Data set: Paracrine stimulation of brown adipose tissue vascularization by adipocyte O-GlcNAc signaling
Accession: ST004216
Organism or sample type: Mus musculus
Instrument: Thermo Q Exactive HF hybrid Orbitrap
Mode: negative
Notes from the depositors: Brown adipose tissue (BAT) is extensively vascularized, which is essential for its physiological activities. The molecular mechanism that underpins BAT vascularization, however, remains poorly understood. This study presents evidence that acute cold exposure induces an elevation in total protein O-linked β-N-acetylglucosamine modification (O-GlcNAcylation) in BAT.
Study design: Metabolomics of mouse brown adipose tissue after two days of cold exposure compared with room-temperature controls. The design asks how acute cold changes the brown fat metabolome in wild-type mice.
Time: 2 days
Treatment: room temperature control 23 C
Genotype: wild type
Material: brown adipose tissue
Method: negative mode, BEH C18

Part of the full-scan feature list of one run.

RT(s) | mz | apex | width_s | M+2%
123 | 145.0507 | 1.5e4 | 4 | -
124 | 112.9857 | 8.8e4 | 6 | -
125 | 75.0087 | 2.7e5 | 2 | -
126 | 288.9362 | 1.5e4 | 29 | -
127 | 75.0087 | 2.9e5 | 3 | -
127 | 208.9364 | 1.1e4 | 25 | -
128 | 101.0244 | 9.0e4 | 4 | -
129 | 75.0087 | 2.9e5 | 4 | -
130 | 251.0783 | 1.5e4 | 8 | -
132 | 88.9880 | 8.9e4 | 8 | -
132 | 304.9138 | 2.6e4 | 29 | -
132 | 145.0507 | 1.5e4 | 9 | -
132 | 146.9614 | 5.1e4 | 3 | -
132 | 191.9463 | 3.9e4 | 28 | -
132 | 242.9433 | 1.6e4 | 30 | -
132 | 129.9759 | 2.3e4 | 23 | -
134 | 75.0087 | 2.7e5 | 9 | -
134 | 112.9857 | 8.0e4 | 7 | -
134 | 145.0507 | 1.7e4 | 5 | -
135 | 325.1074 | 1.7e4 | 5 | -
136 | 190.0543 | 6.5e4 | 5 | -
136 | 662.1585 | 2.0e5 | 5 | 6
136 | 116.0718 | 8.6e4 | 3 | -
136 | 684.1424 | 2.0e4 | 5 | -
136 | 330.5749 | 1.7e4 | 4 | -
137 | 101.0244 | 8.9e4 | 3 | -
138 | 190.0544 | 1.1e5 | 4 | 5
139 | 172.0986 | 1.4e5 | 2 | -
139 | 112.9857 | 9.6e4 | 12 | -
139 | 96.9696 | 5.3e4 | 3 | -
139 | 116.9286 | 3.6e4 | 25 | -
139 | 320.0735 | 2.2e4 | 3 | -
139 | 173.0971 | 1.7e4 | 2 | -
139 | 145.0507 | 1.6e4 | 3 | -
139 | 257.0777 | 1.2e4 | 5 | -
139 | 164.0656 | 1.2e4 | 9 | -
140 | 164.0672 | 4.3e4 | 5 | -
140 | 164.0581 | 1.2e4 | 4 | -
141 | 237.0913 | 1.5e5 | 5 | 6
141 | 87.0087 | 3.4e4 | 18 | -
141 | 88.0404 | 3.4e4 | 19 | -
141 | 173.0968 | 1.9e4 | 10 | -
141 | 243.0620 | 1.2e4 | 10 | -
141 | 147.0453 | 2.6e5 | 4 | -
141 | 227.1399 | 1.6e4 | 8 | -
142 | 101.0244 | 9.9e4 | 13 | -
142 | 134.8948 | 2.3e4 | 20 | -
143 | 122.0248 | 1.3e5 | 57 | -
143 | 278.0517 | 2.6e4 | 11 | -
143 | 306.0577 | 1.7e4 | 10 | -
143 | 143.0714 | 1.5e4 | 134 | -
143 | 311.0196 | 1.4e4 | 9 | -
143 | 309.0049 | 1.2e4 | 13 | -
144 | 126.9051 | 1.1e5 | 8 | -
144 | 124.0404 | 6.8e4 | 27 | -
144 | 96.9696 | 6.1e4 | 8 | -
144 | 389.0882 | 1.7e4 | 12 | -
144 | 258.0791 | 1.4e4 | 11 | -
144 | 151.0263 | 4.3e4 | 12 | -
144 | 171.0953 | 1.2e4 | 8 | -
145 | 413.1029 | 2.6e4 | 8 | -
145 | 219.0145 | 2.4e4 | 6 | -
145 | 134.0473 | 2.3e4 | 40 | -
145 | 422.1331 | 1.7e4 | 9 | -
145 | 346.0557 | 1.4e5 | 5 | -
145 | 130.9923 | 1.2e5 | 9 | -
145 | 232.0589 | 7.6e4 | 8 | -
145 | 191.0197 | 6.5e4 | 13 | -
145 | 100.9336 | 3.0e4 | 11 | -
145 | 188.9863 | 2.8e4 | 14 | -
145 | 241.0891 | 2.5e4 | 8 | -
145 | 115.0037 | 2.0e4 | 8 | -
145 | 246.9939 | 1.4e4 | 7 | -
145 | 356.1825 | 1.3e4 | 7 | -
145 | 135.0313 | 1.3e4 | 7 | -
145 | 257.0487 | 1.2e4 | 11 | -
145 | 406.1554 | 1.2e4 | 8 | -
145 | 163.4925 | 1.2e4 | 6 | -
146 | 156.0755 | 1.1e5 | 8 | -
146 | 158.0824 | 3.2e4 | 12 | -
146 | 133.0143 | 3.2e4 | 12 | -
146 | 303.0595 | 3.1e4 | 11 | -
146 | 115.9208 | 2.7e4 | 11 | -
146 | 174.0988 | 1.8e4 | 8 | -
146 | 312.0757 | 1.7e4 | 14 | -
146 | 397.1254 | 1.6e4 | 10 | -
146 | 251.1035 | 1.6e4 | 9 | -
146 | 222.0302 | 1.3e4 | 9 | -
147 | 294.0293 | 9.7e4 | 11 | -
147 | 249.0490 | 4.6e4 | 11 | -
147 | 170.0824 | 2.3e4 | 5 | -
147 | 355.1986 | 1.9e4 | 4 | -
147 | 145.0507 | 1.7e4 | 12 | -
147 | 267.1459 | 1.7e4 | 6 | -
147 | 252.0545 | 1.4e4 | 4 | -
147 | 418.1940 | 1.2e4 | 6 | -
147 | 481.0901 | 1.7e4 | 10 | -
148 | 383.1142 | 2.6e5 | 4 | 4
148 | 446.1096 | 3.6e4 | 4 | -
148 | 362.0169 | 1.7e4 | 12 | -
148 | 116.0717 | 9.9e4 | 50 | -
148 | 451.1016 | 1.2e4 | 4 | -
150 | 161.0457 | 8.9e4 | 24 | -
150 | 96.9696 | 4.6e4 | 6 | -
150 | 368.0458 | 1.3e4 | 4 | -
150 | 126.9051 | 1.0e5 | 4 | -
153 | 341.0846 | 1.4e4 | 10 | -
153 | 112.9857 | 8.8e4 | 7 | -
153 | 146.9614 | 5.5e4 | 22 | -
153 | 304.9138 | 2.9e4 | 26 | -
154 | 221.0931 | 1.6e4 | 7 | -
154 | 145.9418 | 2.2e4 | 252 | -
156 | 126.9051 | 9.2e4 | 4 | -
156 | 357.0890 | 1.7e5 | 5 | 4
156 | 263.0969 | 6.3e4 | 28 | 5
157 | 281.1075 | 7.0e4 | 15 | 6
157 | 96.9696 | 4.1e4 | 7 | -
157 | 220.0648 | 3.0e4 | 3 | -
158 | 164.9273 | 2.3e4 | 26 | -
158 | 258.0438 | 2.1e4 | 5 | -
158 | 334.1408 | 1.5e4 | 4 | -
159 | 164.0718 | 1.3e5 | 7 | -
159 | 188.0929 | 2.2e4 | 3 | -
159 | 321.9041 | 1.1e4 | 24 | -
160 | 112.9857 | 1.0e5 | 10 | -
160 | 99.9258 | 2.4e4 | 95 | -
160 | 288.9362 | 1.6e4 | 25 | -
160 | 75.0087 | 1.1e5 | 3 | -
160 | 129.9759 | 2.8e4 | 25 | -
160 | 179.0561 | 1.6e4 | 39 | -
161 | 143.9157 | 3.7e4 | 31 | -
161 | 270.1456 | 1.3e4 | 7 | -
162 | 126.9051 | 9.0e4 | 6 | -
162 | 145.0507 | 1.6e4 | 7 | -
162 | 302.1178 | 1.4e4 | 8 | -
162 | 208.9364 | 1.3e4 | 26 | -
162 | 241.0829 | 2.2e5 | 5 | 1
162 | 304.0785 | 9.3e4 | 5 | -
162 | 277.0594 | 9.1e4 | 5 | 28
162 | 125.0357 | 1.3e4 | 16 | -
163 | 287.0882 | 1.4e5 | 5 | -
163 | 991.2139 | 7.5e4 | 3 | 14
164 | 1013.1954 | 1.2e4 | 3 | -
164 | 805.1489 | 1.9e4 | 3 | -
164 | 294.1127 | 1.6e4 | 4 | -
164 | 402.0692 | 1.5e4 | 4 | -
165 | 172.9914 | 2.3e5 | 3 | 4
165 | 182.0459 | 2.1e5 | 2 | -
165 | 242.9433 | 2.3e4 | 26 | -
165 | 257.9688 | 1.7e4 | 4 | -
166 | 75.0087 | 1.2e5 | 17 | -
166 | 145.0507 | 1.9e4 | 4 | -
166 | 235.1087 | 1.2e4 | 6 | -
166 | 187.0976 | 8.4e4 | 7 | -
166 | 178.0510 | 5.9e4 | 9 | -
166 | 138.0561 | 2.5e4 | 10 | -
166 | 341.0846 | 1.6e4 | 5 | -
167 | 432.1031 | 2.9e4 | 3 | -
167 | 129.0558 | 5.3e4 | 6 | -
168 | 101.0244 | 9.9e4 | 8 | -
168 | 137.0245 | 7.9e4 | 10 | -
168 | 93.0346 | 1.7e4 | 11 | -
168 | 266.1031 | 1.5e4 | 11 | -
168 | 112.9857 | 1.0e5 | 6 | -
168 | 296.0998 | 3.1e4 | 4 | -
168 | 145.0507 | 1.6e4 | 2 | -
169 | 202.0180 | 3.0e4 | 4 | -
169 | 126.9051 | 7.8e4 | 4 | -
169 | 562.2273 | 1.3e4 | 3 | -
170 | 164.0718 | 1.7e5 | 7 | -
170 | 145.0507 | 1.6e4 | 2 | -
170 | 172.9915 | 1.6e5 | 3 | -
170 | 124.0405 | 5.9e4 | 16 | -
170 | 686.1440 | 2.5e4 | 15 | -
170 | 102.9568 | 1.2e4 | 25 | -
171 | 326.1245 | 2.4e5 | 6 | -
171 | 236.0927 | 7.3e4 | 7 | -
171 | 164.0719 | 1.8e5 | 2 | -
171 | 112.9857 | 1.0e5 | 6 | -
171 | 335.1546 | 7.1e4 | 7 | -
171 | 129.0558 | 4.3e4 | 5 | -
171 | 389.1201 | 3.0e4 | 5 | -
171 | 245.1228 | 2.1e4 | 7 | -
171 | 394.1119 | 1.7e4 | 7 | -
171 | 180.0667 | 1.3e4 | 6 | -
172 | 165.0558 | 1.5e4 | 9 | -
172 | 145.0507 | 1.3e4 | 3 | -
173 | 265.1191 | 2.3e4 | 7 | -
173 | 312.0948 | 1.8e5 | 3 | -
173 | 134.0473 | 7.0e4 | 6 | -
173 | 329.0850 | 6.1e4 | 3 | -
173 | 302.0660 | 6.0e4 | 4 | 32
173 | 191.9463 | 4.8e4 | 26 | -
173 | 266.0892 | 1.9e4 | 5 | -
174 | 571.1313 | 3.0e4 | 3 | -
174 | 251.0784 | 1.8e4 | 4 | -
175 | 406.0592 | 1.8e4 | 3 | -
175 | 685.1363 | 5.5e4 | 9 | -
175 | 296.1137 | 5.0e4 | 8 | -
175 | 121.0816 | 2.4e4 | 2 | -
